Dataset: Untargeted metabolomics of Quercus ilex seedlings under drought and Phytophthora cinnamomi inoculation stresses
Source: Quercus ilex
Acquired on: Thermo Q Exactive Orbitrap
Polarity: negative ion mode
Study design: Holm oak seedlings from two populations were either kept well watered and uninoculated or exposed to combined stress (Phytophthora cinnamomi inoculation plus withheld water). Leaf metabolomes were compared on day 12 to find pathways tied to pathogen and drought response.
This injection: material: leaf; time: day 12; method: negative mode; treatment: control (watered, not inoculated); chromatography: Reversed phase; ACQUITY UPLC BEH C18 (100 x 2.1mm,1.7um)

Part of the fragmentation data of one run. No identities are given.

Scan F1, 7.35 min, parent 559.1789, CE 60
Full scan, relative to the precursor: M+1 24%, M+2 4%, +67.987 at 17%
# intense, over 30%
78.9591 / 96.9697
# moderate, 10 to 30%
68.9958
# faint, up to 10%
112.9857

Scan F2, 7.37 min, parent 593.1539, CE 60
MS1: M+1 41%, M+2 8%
# intense, over 30%
100.9337
# moderate, 10 to 30%
99.9259 / 115.9208 / 130.9442 / 227.0717
# faint, up to 10%
143.0504 / 185.0608

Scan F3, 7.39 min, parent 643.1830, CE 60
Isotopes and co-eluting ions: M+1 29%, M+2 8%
# intense, over 30%
112.9858
# moderate, 10 to 30%
68.9958
# faint, up to 10%
78.9589 / 277.2805

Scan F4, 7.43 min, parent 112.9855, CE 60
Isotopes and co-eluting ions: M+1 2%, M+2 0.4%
# intense, over 30%
68.9958

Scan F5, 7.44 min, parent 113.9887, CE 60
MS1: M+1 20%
# intense, over 30%
68.9958 / 69.9992
# faint, up to 10%
113.9890

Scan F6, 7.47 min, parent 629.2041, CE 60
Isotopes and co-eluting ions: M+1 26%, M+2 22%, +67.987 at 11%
# intense, over 30%
112.9857
# moderate, 10 to 30%
68.9958 / 78.9591 / 96.9697
# faint, up to 10%
86.9861 / 299.9924 / 300.0273

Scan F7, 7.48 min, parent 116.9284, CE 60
# intense, over 30%
99.9259 / 116.9286

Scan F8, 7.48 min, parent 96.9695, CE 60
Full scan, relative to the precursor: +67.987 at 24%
# intense, over 30%
78.9591
# faint, up to 10%
96.9697

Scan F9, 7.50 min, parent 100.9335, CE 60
# intense, over 30%
100.9337
# moderate, 10 to 30%
83.9309
# faint, up to 10%
73.0295

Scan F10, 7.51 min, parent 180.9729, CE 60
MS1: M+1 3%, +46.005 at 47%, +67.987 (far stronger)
# intense, over 30%
68.9958 / 112.9857
# moderate, 10 to 30%
86.9864

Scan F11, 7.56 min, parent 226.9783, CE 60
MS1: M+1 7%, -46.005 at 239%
# intense, over 30%
68.9958 / 78.9591 / 112.9857
# moderate, 10 to 30%
130.9835 / 136.9323
# faint, up to 10%
86.9937 / 102.9890 / 158.9784 / 164.9272 / 180.9219

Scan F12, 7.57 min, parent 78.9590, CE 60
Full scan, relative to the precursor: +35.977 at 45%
# intense, over 30%
78.9591
# faint, up to 10%
62.9642

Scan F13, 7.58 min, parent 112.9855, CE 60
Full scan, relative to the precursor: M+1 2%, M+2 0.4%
# intense, over 30%
68.9958

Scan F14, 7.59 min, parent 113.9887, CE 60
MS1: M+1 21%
# intense, over 30%
68.9958 / 69.9992
# faint, up to 10%
113.9889

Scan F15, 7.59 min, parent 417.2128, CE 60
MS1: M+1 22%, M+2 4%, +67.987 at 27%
# intense, over 30%
55.9555 / 148.1000 / 266.3118 / 377.8997

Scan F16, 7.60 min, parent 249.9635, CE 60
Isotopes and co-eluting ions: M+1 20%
# intense, over 30%
68.9958 / 69.9992 / 112.9857 / 113.9890
# moderate, 10 to 30%
60.9872 / 154.9739 / 155.9773
# faint, up to 10%
58.9916

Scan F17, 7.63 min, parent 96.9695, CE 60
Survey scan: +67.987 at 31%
# intense, over 30%
78.9591
# faint, up to 10%
96.9697

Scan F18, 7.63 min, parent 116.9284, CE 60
# intense, over 30%
99.9259 / 116.9286

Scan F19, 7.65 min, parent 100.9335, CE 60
# intense, over 30%
100.9337
# moderate, 10 to 30%
83.9309
# faint, up to 10%
73.0297

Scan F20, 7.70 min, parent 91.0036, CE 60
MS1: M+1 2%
# intense, over 30%
61.0687 / 67.7510 / 69.9386 / 70.7759

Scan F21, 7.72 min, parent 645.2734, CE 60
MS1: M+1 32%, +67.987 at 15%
# intense, over 30%
68.9958 / 112.9857
# faint, up to 10%
100.9339 / 213.9752

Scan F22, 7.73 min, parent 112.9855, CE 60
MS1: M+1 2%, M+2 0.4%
# intense, over 30%
68.9958

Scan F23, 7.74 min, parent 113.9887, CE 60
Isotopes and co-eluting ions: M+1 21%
# intense, over 30%
68.9958 / 69.9992
# faint, up to 10%
113.9890

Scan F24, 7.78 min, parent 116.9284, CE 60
# intense, over 30%
99.9259 / 116.9286

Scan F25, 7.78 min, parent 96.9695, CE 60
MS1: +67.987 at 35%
# intense, over 30%
78.9591
# faint, up to 10%
96.9696

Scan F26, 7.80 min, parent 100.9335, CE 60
# intense, over 30%
100.9337
# moderate, 10 to 30%
83.9309
# faint, up to 10%
73.0296

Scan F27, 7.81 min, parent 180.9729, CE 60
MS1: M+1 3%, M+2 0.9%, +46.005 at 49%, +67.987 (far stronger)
# intense, over 30%
68.9958 / 112.9857
# moderate, 10 to 30%
86.9864

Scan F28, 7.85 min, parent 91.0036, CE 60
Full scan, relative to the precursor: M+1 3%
# intense, over 30%
53.8648 / 67.1159 / 74.5074

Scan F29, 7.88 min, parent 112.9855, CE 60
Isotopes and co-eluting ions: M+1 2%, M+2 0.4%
# intense, over 30%
68.9958

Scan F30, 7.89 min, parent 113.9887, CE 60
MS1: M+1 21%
# intense, over 30%
68.9958 / 69.9992
# faint, up to 10%
113.9890

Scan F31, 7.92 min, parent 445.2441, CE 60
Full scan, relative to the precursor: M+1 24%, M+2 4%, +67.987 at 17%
# intense, over 30%
59.0138 / 68.9957 / 71.0137 / 87.1224 / 137.9841 / 225.2415 / 315.6772 / 327.1719 / 369.1827 / 382.4398

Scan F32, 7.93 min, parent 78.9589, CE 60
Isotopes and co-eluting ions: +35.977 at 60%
# intense, over 30%
78.9591
# faint, up to 10%
62.9642

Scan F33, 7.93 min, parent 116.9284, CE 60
# intense, over 30%
99.9259 / 116.9286

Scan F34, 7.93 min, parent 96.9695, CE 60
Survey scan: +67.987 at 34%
# intense, over 30%
78.9591
# faint, up to 10%
96.9697

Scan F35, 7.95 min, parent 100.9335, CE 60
# intense, over 30%
100.9337
# moderate, 10 to 30%
83.9309
# faint, up to 10%
73.0294

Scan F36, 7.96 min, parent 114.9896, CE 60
# intense, over 30%
68.9958
# moderate, 10 to 30%
97.9314
# faint, up to 10%
69.9991 / 114.9898

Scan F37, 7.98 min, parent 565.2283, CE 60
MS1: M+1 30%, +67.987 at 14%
# intense, over 30%
68.9958 / 112.9855
# moderate, 10 to 30%
78.9590 / 96.9696 / 137.0249 / 451.1982
# faint, up to 10%
59.0138 / 148.9919 / 200.9083 / 357.1740

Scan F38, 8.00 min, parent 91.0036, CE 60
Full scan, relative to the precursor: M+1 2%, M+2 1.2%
# intense, over 30%
50.2681 / 52.9476 / 63.5438 / 82.7876

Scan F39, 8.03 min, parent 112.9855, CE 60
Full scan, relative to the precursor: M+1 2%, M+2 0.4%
# intense, over 30%
68.9958

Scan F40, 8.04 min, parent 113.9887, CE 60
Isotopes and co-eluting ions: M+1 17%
# intense, over 30%
68.9958 / 69.9992
# faint, up to 10%
113.9890

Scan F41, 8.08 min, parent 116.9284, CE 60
# intense, over 30%
99.9259 / 116.9286

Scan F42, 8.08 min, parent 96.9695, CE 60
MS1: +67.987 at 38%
# intense, over 30%
78.9591
# faint, up to 10%
96.9697

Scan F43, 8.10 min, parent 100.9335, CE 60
# intense, over 30%
100.9337
# moderate, 10 to 30%
83.9309
# faint, up to 10%
73.0294

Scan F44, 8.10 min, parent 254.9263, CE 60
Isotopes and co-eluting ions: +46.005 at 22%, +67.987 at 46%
# intense, over 30%
78.9591
# moderate, 10 to 30%
186.9391

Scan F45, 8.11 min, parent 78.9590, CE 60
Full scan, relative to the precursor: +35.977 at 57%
# intense, over 30%
78.9591
# faint, up to 10%
62.9641

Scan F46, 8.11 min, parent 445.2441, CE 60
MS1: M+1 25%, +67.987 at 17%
# intense, over 30%
68.9957 / 90.8633 / 147.1521 / 194.8972 / 322.0496

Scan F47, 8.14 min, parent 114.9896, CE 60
# intense, over 30%
68.9958
# moderate, 10 to 30%
97.9314

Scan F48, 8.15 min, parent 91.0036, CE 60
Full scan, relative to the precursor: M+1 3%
# intense, over 30%
52.0841 / 56.4788 / 62.7478 / 68.6243 / 75.4671

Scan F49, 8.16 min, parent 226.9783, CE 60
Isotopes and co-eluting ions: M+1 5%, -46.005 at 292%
# intense, over 30%
68.9958 / 78.9591 / 112.9857
# moderate, 10 to 30%
102.9888 / 130.9838 / 136.9323
# faint, up to 10%
86.9937 / 158.9787 / 164.9272 / 180.9222

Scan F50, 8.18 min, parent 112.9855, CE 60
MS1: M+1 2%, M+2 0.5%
# intense, over 30%
68.9958

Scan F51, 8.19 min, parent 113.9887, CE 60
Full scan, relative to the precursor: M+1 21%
# intense, over 30%
68.9958 / 69.9992
# faint, up to 10%
113.9891

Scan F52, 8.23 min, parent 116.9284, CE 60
# intense, over 30%
99.9259 / 116.9287

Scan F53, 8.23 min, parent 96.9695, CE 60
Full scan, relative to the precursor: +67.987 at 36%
# intense, over 30%
78.9591
# faint, up to 10%
96.9697

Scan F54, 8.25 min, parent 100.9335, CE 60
# intense, over 30%
100.9337
# moderate, 10 to 30%
83.9310

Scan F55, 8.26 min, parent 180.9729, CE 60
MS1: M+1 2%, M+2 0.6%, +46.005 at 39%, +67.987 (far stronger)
# intense, over 30%
68.9958 / 112.9857
# moderate, 10 to 30%
86.9864

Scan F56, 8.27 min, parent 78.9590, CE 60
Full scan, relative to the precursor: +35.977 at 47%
# intense, over 30%
78.9591
# faint, up to 10%
62.9642

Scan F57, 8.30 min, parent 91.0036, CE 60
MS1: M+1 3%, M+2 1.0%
# intense, over 30%
64.3259

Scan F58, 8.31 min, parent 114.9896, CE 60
# intense, over 30%
68.9958
# moderate, 10 to 30%
97.9314

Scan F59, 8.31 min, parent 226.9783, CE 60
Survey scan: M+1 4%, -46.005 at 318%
# intense, over 30%
68.9958 / 78.9591 / 112.9857
# moderate, 10 to 30%
102.9887 / 130.9837 / 136.9323 / 164.9271
# faint, up to 10%
86.9937 / 158.9793 / 180.9223

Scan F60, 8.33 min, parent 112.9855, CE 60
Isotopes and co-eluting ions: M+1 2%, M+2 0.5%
# intense, over 30%
68.9958
